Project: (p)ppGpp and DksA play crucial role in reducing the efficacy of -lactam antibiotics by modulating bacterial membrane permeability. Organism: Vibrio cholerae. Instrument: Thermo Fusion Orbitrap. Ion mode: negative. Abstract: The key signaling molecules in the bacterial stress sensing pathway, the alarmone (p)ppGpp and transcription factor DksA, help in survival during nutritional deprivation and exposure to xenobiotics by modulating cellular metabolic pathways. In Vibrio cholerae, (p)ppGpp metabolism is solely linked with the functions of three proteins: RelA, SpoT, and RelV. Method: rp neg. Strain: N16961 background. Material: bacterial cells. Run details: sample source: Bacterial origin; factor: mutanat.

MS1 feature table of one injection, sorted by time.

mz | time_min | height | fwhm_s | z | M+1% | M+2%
277.0672 | 8.35 | 2.7e4 | 7 | - | - | -
261.0167 | 8.35 | 1.6e4 | 18 | - | - | -
334.9976 | 8.35 | 1.5e4 | 62 | - | - | -
387.1147 | 8.35 | 7.7e3 | 69 | - | - | -
307.0223 | 8.35 | 6.7e3 | 14 | - | - | -
293.0068 | 8.38 | 3.4e4 | 21 | - | - | -
224.9957 | 8.38 | 3.4e4 | 46 | - | - | -
309.9969 | 8.38 | 3.0e4 | 23 | - | - | -
282.9779 | 8.38 | 1.0e4 | 25 | - | - | -
363.0288 | 8.38 | 1.0e4 | 44 | - | - | -
599.8713 | 8.38 | 9.0e3 | 101 | - | - | -
269.0420 | 8.38 | 6.0e3 | 46 | - | - | -
271.0213 | 8.38 | 4.8e3 | 18 | - | - | -
304.9868 | 8.41 | 3.6e4 | 51 | - | - | -
171.1026 | 8.41 | 3.4e4 | 9 | - | - | -
206.9887 | 8.41 | 3.3e4 | 20 | - | - | -
268.9853 | 8.41 | 3.1e4 | 32 | - | - | -
208.9843 | 8.41 | 2.7e4 | 25 | - | - | -
349.0131 | 8.41 | 1.6e4 | 67 | - | - | -
205.0094 | 8.41 | 1.5e4 | 64 | - | - | -
243.1239 | 8.41 | 1.3e4 | 7 | - | - | -
325.9882 | 8.41 | 8.6e3 | 23 | - | - | -
266.9899 | 8.41 | 8.6e3 | 60 | - | - | -
440.8893 | 8.41 | 8.2e3 | 64 | - | - | -
283.0213 | 8.41 | 6.9e3 | 30 | - | - | -
91.2349 | 8.41 | 6.7e3 | 27 | - | - | -
395.0350 | 8.41 | 6.7e3 | 25 | - | - | -
90.7732 | 8.41 | 6.0e3 | 27 | - | - | -
127.0011 | 8.41 | 5.9e3 | 23 | - | - | -
364.9879 | 8.41 | 5.9e3 | 16 | - | - | -
121.9439 | 8.44 | 3.6e4 | 248 | - | - | -
204.9894 | 8.44 | 2.3e4 | 27 | - | - | -
170.9874 | 8.44 | 1.4e4 | 51 | - | - | -
422.9911 | 8.44 | 8.4e3 | 25 | - | - | -
362.8755 | 8.44 | 7.3e3 | 12 | - | - | -
187.9344 | 8.44 | 6.5e3 | 43 | - | - | -
477.0015 | 8.44 | 6.3e3 | 21 | - | - | -
329.0232 | 8.44 | 5.7e3 | 21 | - | - | -
381.0194 | 8.47 | 1.6e4 | 53 | - | - | -
253.0106 | 8.47 | 1.3e4 | 67 | - | - | -
200.9980 | 8.47 | 1.3e4 | 51 | - | - | -
543.2133 | 8.47 | 1.2e4 | 64 | - | - | -
272.9805 | 8.47 | 1.1e4 | 30 | - | - | -
354.0031 | 8.47 | 1.0e4 | 39 | - | - | -
288.9367 | 8.47 | 9.0e3 | 66 | - | - | -
142.9924 | 8.47 | 7.8e3 | 60 | - | - | -
381.8683 | 8.47 | 6.5e3 | 20 | - | - | -
352.9880 | 8.50 | 1.3e4 | 51 | - | - | -
436.8772 | 8.50 | 1.3e4 | 110 | - | - | -
418.9160 | 8.50 | 1.1e4 | 133 | - | - | -
317.8926 | 8.50 | 1.0e4 | 34 | - | - | -
315.0276 | 8.50 | 9.4e3 | 57 | - | - | -
262.9954 | 8.50 | 8.0e3 | 7 | - | - | -
154.9924 | 8.50 | 7.9e3 | 50 | - | - | -
576.8640 | 8.50 | 6.6e3 | 59 | - | - | -
424.9117 | 8.50 | 6.4e3 | 71 | - | - | -
274.9962 | 8.52 | 2.3e4 | 35 | - | - | -
227.0112 | 8.52 | 1.9e4 | 71 | - | - | -
186.9988 | 8.52 | 1.7e4 | 28 | - | - | -
301.0120 | 8.52 | 1.5e4 | 75 | - | - | -
277.0090 | 8.52 | 8.2e3 | 32 | - | - | -
284.9248 | 8.52 | 7.9e3 | 51 | - | - | -
508.8767 | 8.52 | 7.9e3 | 78 | - | - | -
302.8994 | 8.52 | 6.0e3 | 12 | - | - | -
255.0263 | 8.55 | 1.8e4 | 43 | - | - | -
321.0183 | 8.55 | 1.5e4 | 48 | - | - | -
94.9249 | 8.55 | 1.2e4 | 99 | - | - | -
309.0150 | 8.55 | 1.1e4 | 34 | - | - | -
232.9319 | 8.55 | 8.4e3 | 11 | - | - | -
347.0337 | 8.55 | 7.7e3 | 44 | - | - | -
393.9757 | 8.55 | 7.6e3 | 34 | - | - | -
214.9534 | 8.55 | 7.4e3 | 20 | - | - | -
306.9823 | 8.58 | 3.4e4 | 27 | - | - | -
288.9918 | 8.58 | 3.1e4 | 66 | - | - | -
164.9272 | 8.58 | 3.0e4 | 289 | - | - | -
307.0026 | 8.58 | 2.5e4 | 34 | - | - | -
469.9131 | 8.58 | 2.4e4 | 121 | - | - | -
92.9278 | 8.58 | 1.6e4 | 131 | - | - | -
531.8837 | 8.58 | 1.5e4 | 99 | - | - | -
350.9285 | 8.58 | 1.5e4 | 156 | - | - | -
504.8647 | 8.58 | 1.2e4 | 71 | - | - | -
386.0094 | 8.58 | 1.0e4 | 25 | - | - | -
650.8687 | 8.58 | 9.0e3 | 64 | - | - | -
281.0058 | 8.58 | 8.1e3 | 50 | - | - | -
300.9915 | 8.61 | 3.4e4 | 28 | - | - | -
236.9957 | 8.61 | 2.6e4 | 50 | - | - | -
325.0133 | 8.61 | 1.9e4 | 23 | - | - | -
174.9987 | 8.61 | 1.8e4 | 12 | - | - | -
130.9835 | 8.61 | 1.8e4 | 339 | - | - | -
243.0062 | 8.61 | 1.8e4 | 12 | - | - | -
287.0325 | 8.61 | 1.4e4 | 69 | - | - | -
271.0175 | 8.61 | 1.2e4 | 52 | - | - | -
185.0819 | 8.61 | 1.0e4 | 69 | - | - | -
343.9788 | 8.61 | 8.7e3 | 11 | - | - | -
372.9018 | 8.61 | 7.7e3 | 98 | - | - | -
223.0000 | 8.64 | 3.8e4 | 55 | - | - | -
351.0088 | 8.64 | 3.7e4 | 57 | - | - | -
383.0152 | 8.64 | 3.1e4 | 57 | - | - | -
259.9339 | 8.64 | 3.0e4 | 225 | - | - | -
190.9937 | 8.64 | 2.5e4 | 36 | - | - | -
395.9088 | 8.64 | 2.4e4 | 165 | - | - | -
333.0183 | 8.64 | 2.2e4 | 64 | - | - | -
152.0352 | 8.64 | 2.1e4 | 7 | - | - | -
391.8970 | 8.64 | 2.1e4 | 115 | - | - | -
91.0143 | 8.64 | 1.8e4 | 64 | - | - | -
463.8962 | 8.64 | 1.6e4 | 130 | - | - | -
313.0121 | 8.64 | 1.2e4 | 44 | - | - | -
340.8997 | 8.64 | 9.5e3 | 71 | - | - | -
357.9945 | 8.64 | 8.9e3 | 25 | - | - | -
453.8676 | 8.64 | 8.0e3 | 51 | - | - | -
554.8909 | 8.64 | 7.6e3 | 23 | - | - | -
278.9912 | 8.67 | 2.1e4 | 12 | - | - | -
257.0019 | 8.67 | 2.1e4 | 43 | - | - | -
195.0050 | 8.67 | 1.4e4 | 20 | - | - | -
363.0088 | 8.67 | 1.3e4 | 44 | - | - | -
159.1025 | 8.67 | 1.2e4 | 11 | - | - | -
324.0172 | 8.67 | 9.3e3 | 39 | - | - | -
396.9942 | 8.67 | 9.0e3 | 39 | - | - | -
385.8800 | 8.67 | 9.0e3 | 99 | - | - | -
313.8807 | 8.67 | 7.5e3 | 85 | - | - | -
377.0244 | 8.67 | 7.2e3 | 23 | - | - | -
425.0256 | 8.67 | 7.2e3 | 18 | - | - | -
242.9862 | 8.70 | 3.2e4 | 28 | - | - | -
260.9967 | 8.70 | 3.0e4 | 36 | - | - | -
263.0122 | 8.70 | 2.0e4 | 36 | - | - | -
368.8898 | 8.70 | 1.8e4 | 126 | - | - | -
319.0387 | 8.70 | 1.7e4 | 57 | - | - | -
459.8844 | 8.70 | 1.5e4 | 108 | - | - | -
233.0044 | 8.70 | 1.5e4 | 53 | - | - | -
90.9948 | 8.70 | 1.0e4 | 18 | - | - | -
301.0482 | 8.70 | 8.8e3 | 51 | - | - | -
197.9632 | 8.73 | 3.6e4 | 218 | - | - | -
339.0088 | 8.73 | 3.2e4 | 44 | - | - | -
294.9986 | 8.73 | 2.6e4 | 16 | - | - | -
252.9907 | 8.73 | 2.4e4 | 78 | - | - | -
365.0245 | 8.73 | 1.8e4 | 55 | - | - | -
220.9844 | 8.73 | 1.7e4 | 44 | - | - | -
374.0143 | 8.73 | 1.7e4 | 37 | - | - | -
445.0318 | 8.73 | 1.3e4 | 52 | - | - | -
257.9191 | 8.73 | 9.0e3 | 83 | - | - | -
113.9260 | 8.73 | 8.8e3 | 67 | - | - | -
172.8678 | 8.73 | 8.7e3 | 55 | - | - | -
311.0134 | 8.76 | 3.7e4 | 18 | - | - | -
286.9762 | 8.76 | 2.7e4 | 21 | - | - | -
326.9035 | 8.76 | 2.5e4 | 284 | - | - | -
285.0168 | 8.76 | 1.6e4 | 55 | - | - | -
311.9438 | 8.76 | 1.3e4 | 117 | - | - | -
371.9933 | 8.76 | 1.2e4 | 30 | - | - | -
384.8623 | 8.76 | 1.2e4 | 156 | - | - | -
162.9987 | 8.76 | 1.2e4 | 131 | - | - | -
595.8593 | 8.76 | 8.7e3 | 62 | - | - | -
234.9837 | 8.76 | 8.6e3 | 14 | - | - | -
327.9874 | 8.79 | 3.9e4 | 12 | - | - | -
292.9869 | 8.79 | 3.3e4 | 30 | - | - | -
218.9888 | 8.79 | 2.3e4 | 39 | - | - | -
327.0055 | 8.79 | 2.1e4 | 39 | - | - | -
202.9937 | 8.79 | 1.6e4 | 66 | - | - | -
397.0306 | 8.79 | 1.5e4 | 59 | - | - | -
300.9685 | 8.79 | 1.3e4 | 11 | - | - | -
90.9949 | 8.79 | 1.0e4 | 11 | - | - | -
403.9995 | 8.79 | 9.1e3 | 14 | - | - | -
249.0158 | 8.79 | 8.8e3 | 37 | - | - | -
228.9636 | 8.79 | 7.7e3 | 57 | - | - | -
225.0156 | 8.79 | 7.2e3 | 55 | - | - | -
362.9410 | 8.82 | 3.5e4 | 91 | - | - | -
354.9837 | 8.82 | 3.4e4 | 43 | - | - | -
279.1274 | 8.82 | 2.8e4 | 9 | - | - | -
269.0020 | 8.82 | 2.5e4 | 55 | - | - | -
342.9832 | 8.82 | 2.2e4 | 45 | - | - | -
215.9218 | 8.82 | 2.0e4 | 87 | - | - | -
298.9965 | 8.82 | 1.8e4 | 60 | - | - | -
379.9313 | 8.82 | 1.6e4 | 66 | - | - | -
265.0108 | 8.82 | 1.6e4 | 55 | - | - | -
342.0026 | 8.82 | 1.3e4 | 23 | - | - | -
605.8882 | 8.82 | 9.5e3 | 98 | - | - | -
289.0080 | 8.85 | 3.3e4 | 52 | - | - | -
303.0074 | 8.85 | 3.1e4 | 66 | - | - | -
514.8935 | 8.85 | 2.6e4 | 124 | - | - | -
174.0019 | 8.85 | 2.1e4 | 124 | - | - | -
300.9024 | 8.85 | 1.7e4 | 105 | - | - | -
351.0450 | 8.85 | 1.5e4 | 46 | - | - | -
413.0256 | 8.85 | 1.4e4 | 53 | - | - | -
101.9336 | 8.85 | 1.1e4 | 67 | - | - | -
369.0355 | 8.88 | 3.0e4 | 53 | - | - | -
324.9931 | 8.88 | 2.5e4 | 50 | - | - | -
267.0063 | 8.88 | 2.2e4 | 59 | - | - | -
223.0968 | 8.88 | 2.1e4 | 9 | - | - | -
331.0027 | 8.88 | 2.0e4 | 55 | - | - | -
232.9148 | 8.88 | 1.5e4 | 142 | - | - | -
235.0000 | 8.88 | 1.4e4 | 68 | - | - | -
297.0169 | 8.88 | 1.3e4 | 41 | - | - | -
289.0281 | 8.88 | 1.1e4 | 27 | - | - | -
148.9496 | 8.88 | 1.0e4 | 153 | - | - | -
454.9978 | 8.88 | 8.7e3 | 27 | - | - | -
477.0015 | 8.88 | 8.5e3 | 16 | - | - | -
393.8939 | 8.88 | 8.3e3 | 44 | - | - | -
284.9806 | 8.88 | 8.0e3 | 75 | - | - | -
446.9061 | 8.91 | 3.2e4 | 128 | - | - | -
371.0150 | 8.91 | 2.9e4 | 57 | - | - | -
366.9837 | 8.91 | 1.8e4 | 61 | - | - | -
317.0230 | 8.91 | 1.8e4 | 50 | - | - | -
175.9687 | 8.91 | 1.6e4 | 264 | - | - | -
349.0292 | 8.91 | 1.5e4 | 43 | - | - | -
389.0245 | 8.91 | 1.5e4 | 36 | - | - | -
170.8708 | 8.91 | 1.3e4 | 296 | - | - | -
355.0033 | 8.91 | 1.1e4 | 7 | - | - | -
269.0219 | 8.91 | 1.1e4 | 34 | - | - | -
328.9039 | 8.91 | 1.0e4 | 110 | - | - | -
374.9067 | 8.94 | 3.3e4 | 91 | - | - | -
283.0014 | 8.94 | 3.1e4 | 66 | - | - | -
323.9095 | 8.94 | 3.0e4 | 119 | - | - | -
343.0195 | 8.94 | 2.8e4 | 28 | - | - | -
250.9950 | 8.94 | 2.6e4 | 78 | - | - | -
322.9774 | 8.94 | 2.4e4 | 28 | - | - | -
255.0062 | 8.94 | 2.2e4 | 44 | - | - | -
537.9006 | 8.94 | 1.7e4 | 85 | - | - | -
243.9563 | 8.94 | 1.7e4 | 154 | - | - | -
582.8810 | 8.94 | 1.6e4 | 99 | - | - | -
229.0094 | 8.94 | 1.3e4 | 16 | - | - | -
537.0008 | 8.94 | 1.1e4 | 23 | - | - | -
487.0037 | 8.94 | 9.6e3 | 28 | - | - | -
463.1612 | 8.97 | 3.1e4 | 12 | - | - | -
315.0075 | 8.97 | 2.6e4 | 55 | - | - | -
286.9923 | 8.97 | 2.6e4 | 45 | - | - | -
270.9812 | 8.97 | 1.9e4 | 32 | - | - | -
353.0245 | 8.97 | 1.6e4 | 57 | - | - | -
254.9863 | 8.97 | 1.6e4 | 39 | - | - | -
375.9852 | 8.97 | 1.2e4 | 30 | - | - | -
301.0075 | 8.97 | 1.2e4 | 37 | - | - | -
402.9850 | 8.97 | 1.2e4 | 50 | - | - | -
688.4930 | 8.97 | 1.1e4 | 23 | - | - | -
249.9640 | 8.97 | 9.9e3 | 82 | - | - | -
411.0464 | 8.97 | 8.2e3 | 12 | - | - | -
422.9909 | 8.97 | 7.8e3 | 12 | - | - | -
401.9257 | 9.00 | 3.9e4 | 124 | - | - | -
520.9104 | 9.00 | 3.1e4 | 92 | - | - | -
344.9962 | 9.00 | 3.1e4 | 36 | - | - | -
442.8941 | 9.00 | 2.5e4 | 91 | - | - | -
398.9894 | 9.00 | 2.0e4 | 78 | - | - | -
255.9220 | 9.00 | 1.8e4 | 146 | - | - | -
277.0114 | 9.00 | 1.1e4 | 25 | - | - | -
275.0123 | 9.00 | 1.0e4 | 20 | - | - | -
251.0114 | 9.00 | 1.0e4 | 55 | - | - | -
507.0286 | 9.00 | 9.6e3 | 14 | - | - | -
433.0117 | 9.03 | 3.4e4 | 57 | - | - | -
274.9924 | 9.03 | 3.1e4 | 32 | - | - | -
287.0125 | 9.03 | 2.9e4 | 46 | - | - | -
307.0186 | 9.03 | 2.8e4 | 28 | - | - | -
415.0213 | 9.03 | 2.4e4 | 52 | - | - | -
348.9932 | 9.03 | 2.1e4 | 60 | - | - | -
510.8815 | 9.03 | 1.9e4 | 82 | - | - | -
94.9948 | 9.03 | 1.7e4 | 71 | - | - | -
359.9928 | 9.03 | 1.4e4 | 12 | - | - | -
216.9372 | 9.03 | 1.2e4 | 53 | - | - | -
352.9123 | 9.03 | 1.2e4 | 52 | - | - | -
475.0224 | 9.03 | 1.0e4 | 39 | - | - | -
343.0037 | 9.06 | 3.8e4 | 11 | - | - | -
419.0325 | 9.06 | 3.7e4 | 43 | - | - | -
284.9968 | 9.06 | 3.5e4 | 59 | - | - | -
367.0198 | 9.06 | 2.7e4 | 57 | - | - | -
271.0012 | 9.06 | 2.4e4 | 89 | - | - | -
401.0418 | 9.06 | 2.1e4 | 46 | - | - | -
221.0820 | 9.06 | 2.1e4 | 9 | - | - | -
316.9869 | 9.06 | 2.0e4 | 55 | - | - | -
308.9163 | 9.06 | 1.8e4 | 94 | - | - | -
588.8980 | 9.06 | 1.7e4 | 98 | - | - | -
293.0027 | 9.06 | 1.7e4 | 41 | - | - | -
578.8691 | 9.06 | 1.3e4 | 60 | - | - | -
301.0281 | 9.06 | 1.2e4 | 11 | - | - | -
415.0574 | 9.06 | 1.2e4 | 30 | - | - | -
360.9743 | 9.06 | 1.1e4 | 11 | - | - | -
465.0179 | 9.09 | 3.8e4 | 52 | - | - | -
104.9537 | 9.09 | 3.8e4 | 183 | - | - | -
335.0136 | 9.09 | 3.5e4 | 66 | - | - | -
272.9968 | 9.09 | 3.5e4 | 45 | - | - | -
312.9899 | 9.09 | 2.7e4 | 14 | - | - | -
319.0186 | 9.09 | 2.3e4 | 34 | - | - | -
347.0136 | 9.09 | 2.0e4 | 53 | - | - | -
292.9826 | 9.09 | 2.0e4 | 25 | - | - | -
321.0143 | 9.09 | 1.8e4 | 32 | - | - | -
318.9986 | 9.09 | 1.7e4 | 45 | - | - | -
427.0212 | 9.09 | 1.6e4 | 41 | - | - | -
465.0544 | 9.09 | 1.4e4 | 39 | - | - | -
451.0223 | 9.09 | 1.0e4 | 46 | - | - | -
367.0401 | 9.09 | 9.5e3 | 23 | - | - | -
365.0041 | 9.12 | 3.5e4 | 50 | - | - | -
162.9823 | 9.12 | 2.9e4 | 14 | - | - | -
421.0114 | 9.12 | 2.5e4 | 61 | - | - | -
321.2108 | 9.12 | 1.5e4 | 23 | - | - | -
385.0308 | 9.12 | 1.5e4 | 48 | - | - | -
376.9038 | 9.12 | 1.2e4 | 62 | - | - | -
527.8718 | 9.12 | 1.1e4 | 83 | - | - | -
302.9874 | 9.15 | 3.8e4 | 53 | - | - | -
451.0386 | 9.15 | 3.5e4 | 46 | - | - | -
468.9926 | 9.15 | 3.4e4 | 59 | - | - | -
258.9812 | 9.15 | 3.1e4 | 32 | - | - | -
399.0261 | 9.15 | 2.2e4 | 50 | - | - | -
433.0480 | 9.15 | 2.2e4 | 41 | - | - | -
407.0144 | 9.15 | 1.9e4 | 55 | - | - | -
463.0214 | 9.15 | 1.8e4 | 86 | - | - | -
435.0272 | 9.15 | 1.7e4 | 43 | - | - | -
429.0367 | 9.15 | 1.5e4 | 46 | - | - | -
159.9792 | 9.15 | 1.5e4 | 252 | - | - | -
230.9860 | 9.15 | 1.3e4 | 9 | - | - | -
483.0287 | 9.15 | 1.1e4 | 41 | - | - | -
389.0055 | 9.18 | 3.6e4 | 55 | - | - | -
483.0448 | 9.18 | 2.6e4 | 41 | - | - | -
339.0049 | 9.18 | 2.5e4 | 39 | - | - | -
404.9805 | 9.18 | 2.4e4 | 37 | - | - | -
447.0274 | 9.18 | 2.3e4 | 46 | - | - | -
313.0088 | 9.18 | 1.7e4 | 18 | - | - | -
372.9743 | 9.18 | 1.7e4 | 28 | - | - | -
392.0051 | 9.18 | 1.7e4 | 34 | - | - | -
381.0356 | 9.18 | 1.2e4 | 41 | - | - | -
294.9536 | 9.21 | 3.7e4 | 132 | - | - | -
296.9778 | 9.21 | 2.8e4 | 14 | - | - | -
295.0017 | 9.21 | 1.8e4 | 39 | - | - | -
299.0124 | 9.21 | 1.8e4 | 36 | - | - | -
330.9826 | 9.21 | 1.5e4 | 43 | - | - | -
391.0200 | 9.21 | 1.5e4 | 21 | - | - | -
436.9867 | 9.24 | 3.0e4 | 50 | - | - | -
369.0153 | 9.24 | 1.9e4 | 25 | - | - | -
296.8905 | 9.24 | 1.6e4 | 96 | - | - | -
506.0140 | 9.24 | 1.3e4 | 14 | - | - | -
413.0418 | 9.24 | 1.2e4 | 36 | - | - | -
331.0184 | 9.24 | 1.0e4 | 14 | - | - | -
382.9948 | 9.27 | 3.9e4 | 53 | - | - | -
547.0207 | 9.27 | 2.9e4 | 59 | - | - | -
357.0154 | 9.27 | 2.6e4 | 39 | - | - | -
310.9933 | 9.27 | 2.1e4 | 30 | - | - | -
403.0212 | 9.27 | 2.0e4 | 62 | - | - | -
379.0198 | 9.27 | 1.8e4 | 41 | - | - | -
448.9863 | 9.27 | 1.8e4 | 80 | - | - | -
511.0397 | 9.27 | 1.7e4 | 36 | - | - | -
477.0380 | 9.27 | 1.6e4 | 46 | - | - | -
339.0246 | 9.27 | 1.6e4 | 30 | - | - | -
178.9937 | 9.27 | 1.4e4 | 11 | - | - | -
559.0407 | 9.27 | 1.3e4 | 27 | - | - | -
411.0068 | 9.30 | 3.8e4 | 43 | - | - | -
397.0103 | 9.30 | 3.3e4 | 50 | - | - | -
366.9996 | 9.30 | 2.6e4 | 43 | - | - | -
362.9878 | 9.30 | 2.4e4 | 46 | - | - | -
486.9836 | 9.30 | 2.1e4 | 61 | - | - | -
240.9288 | 9.30 | 2.0e4 | 119 | - | - | -
613.0122 | 9.30 | 1.8e4 | 71 | - | - | -
411.0259 | 9.30 | 1.5e4 | 37 | - | - | -
334.9774 | 9.30 | 1.2e4 | 50 | - | - | -
99.9256 | 9.30 | 1.2e4 | 75 | - | - | -
533.0050 | 9.33 | 3.9e4 | 61 | - | - | -
515.0144 | 9.33 | 3.9e4 | 57 | - | - | -
449.0230 | 9.33 | 3.8e4 | 50 | - | - | -
499.0198 | 9.33 | 3.8e4 | 55 | - | - | -
439.0013 | 9.33 | 3.0e4 | 62 | - | - | -
497.0240 | 9.33 | 2.9e4 | 59 | - | - | -
481.0290 | 9.33 | 2.9e4 | 52 | - | - | -
453.0175 | 9.33 | 2.6e4 | 52 | - | - | -
463.0018 | 9.33 | 2.6e4 | 71 | - | - | -
515.0511 | 9.33 | 2.2e4 | 39 | - | - | -
431.0323 | 9.33 | 2.1e4 | 46 | - | - | -
561.0364 | 9.33 | 2.1e4 | 52 | - | - | -
479.0336 | 9.33 | 2.0e4 | 45 | - | - | -
425.0228 | 9.33 | 1.9e4 | 32 | - | - | -
349.0088 | 9.33 | 1.9e4 | 41 | - | - | -
467.0334 | 9.33 | 1.8e4 | 45 | - | - | -
359.0131 | 9.33 | 1.8e4 | 41 | - | - | -
345.0148 | 9.33 | 1.7e4 | 30 | - | - | -
441.0164 | 9.33 | 1.6e4 | 34 | - | - | -
463.0385 | 9.33 | 1.6e4 | 43 | - | - | -
577.0317 | 9.33 | 1.6e4 | 50 | - | - | -
488.0236 | 9.33 | 1.3e4 | 20 | - | - | -
633.0194 | 9.33 | 1.3e4 | 18 | - | - | -
430.9285 | 9.33 | 1.3e4 | 92 | - | - | -
449.0426 | 9.33 | 1.2e4 | 7 | - | - | -
521.0241 | 9.33 | 1.2e4 | 9 | - | - | -
593.0076 | 9.33 | 1.1e4 | 12 | - | - | -
491.0335 | 9.33 | 1.0e4 | 21 | - | - | -
417.0168 | 9.36 | 3.9e4 | 52 | - | - | -
388.9856 | 9.36 | 3.8e4 | 50 | - | - | -
420.9918 | 9.36 | 3.6e4 | 61 | - | - | -
406.9956 | 9.36 | 3.2e4 | 59 | - | - | -
363.0056 | 9.36 | 3.1e4 | 29 | - | - | -
533.0417 | 9.36 | 3.1e4 | 46 | - | - | -
317.0028 | 9.36 | 3.1e4 | 52 | - | - | -
393.0163 | 9.36 | 2.8e4 | 45 | - | - | -
409.0104 | 9.36 | 2.6e4 | 41 | - | - | -
429.0165 | 9.36 | 2.6e4 | 52 | - | - | -
443.0133 | 9.36 | 2.5e4 | 52 | - | - | -
529.0301 | 9.36 | 2.4e4 | 55 | - | - | -
377.0039 | 9.36 | 2.4e4 | 39 | - | - | -
381.0152 | 9.36 | 2.2e4 | 37 | - | - | -
445.0112 | 9.36 | 2.0e4 | 70 | - | - | -
480.9925 | 9.36 | 2.0e4 | 71 | - | - | -
509.0234 | 9.36 | 1.9e4 | 70 | - | - | -
312.9921 | 9.36 | 1.9e4 | 21 | - | - | -
457.0289 | 9.36 | 1.7e4 | 34 | - | - | -
170.9442 | 9.36 | 1.4e4 | 119 | - | - | -
375.0060 | 9.39 | 3.7e4 | 30 | - | - | -
356.9958 | 9.39 | 3.7e4 | 21 | - | - | -
518.9897 | 9.39 | 3.1e4 | 57 | - | - | -
392.9805 | 9.39 | 2.9e4 | 30 | - | - | -
